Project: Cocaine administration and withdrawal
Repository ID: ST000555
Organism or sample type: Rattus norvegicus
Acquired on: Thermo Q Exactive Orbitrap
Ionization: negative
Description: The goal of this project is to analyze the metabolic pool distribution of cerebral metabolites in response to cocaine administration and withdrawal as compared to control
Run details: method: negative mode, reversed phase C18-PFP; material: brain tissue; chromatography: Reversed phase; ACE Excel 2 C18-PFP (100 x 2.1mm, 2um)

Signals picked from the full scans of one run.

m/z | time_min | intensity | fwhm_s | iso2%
245.3 | 5.99 | 2.6e4 | 2 | -
135.0 | 5.99 | 2.6e4 | 2 | -
439.3 | 5.99 | 2.6e4 | 4 | -
650.7 | 5.99 | 2.5e4 | 4 | -
936.4 | 5.99 | 2.2e4 | 2 | -
980.4 | 5.99 | 2.0e4 | 2 | -
946.1 | 5.99 | 1.9e4 | 3 | -
591.6 | 5.99 | 1.8e4 | 4 | -
952.8 | 5.99 | 1.8e4 | 2 | -
764.5 | 5.99 | 1.7e4 | 3 | -
295.3 | 5.99 | 1.6e4 | 2 | -
912.1 | 5.99 | 1.4e4 | 3 | -
183.1 | 5.99 | 1.4e4 | 4 | -
207.2 | 5.99 | 1.3e4 | 2 | -
456.2 | 5.99 | 1.3e4 | 2 | -
521.3 | 5.99 | 1.3e4 | 3 | -
733.6 | 5.99 | 1.3e4 | 7 | -
179.2 | 5.99 | 1.1e4 | 3 | -
163.2 | 5.99 | 9.8e3 | 2 | -
702.8 | 5.99 | 9.7e3 | 2 | -
251.2 | 5.99 | 7.7e3 | 5 | -
203.3 | 5.99 | 7.6e3 | 4 | -
436.9 | 5.99 | 5.0e4 | 2 | -
407.3 | 5.99 | 4.8e4 | 4 | -
413.2 | 5.99 | 3.7e4 | 2 | -
690.6 | 5.99 | 3.3e4 | 3 | -
762.7 | 5.99 | 2.9e4 | 2 | -
631.5 | 5.99 | 2.7e4 | 3 | -
438.0 | 5.99 | 2.6e4 | 3 | -
659.9 | 5.99 | 2.6e4 | 6 | -
461.4 | 5.99 | 2.4e4 | 4 | -
945.0 | 5.99 | 1.8e4 | 2 | -
528.5 | 5.99 | 1.8e4 | 4 | -
900.3 | 5.99 | 1.7e4 | 2 | -
966.4 | 5.99 | 1.7e4 | 2 | -
806.0 | 5.99 | 1.6e4 | 2 | -
895.9 | 5.99 | 1.5e4 | 2 | -
320.4 | 5.99 | 1.4e4 | 2 | -
838.0 | 5.99 | 1.4e4 | 4 | -
820.3 | 5.99 | 1.4e4 | 4 | -
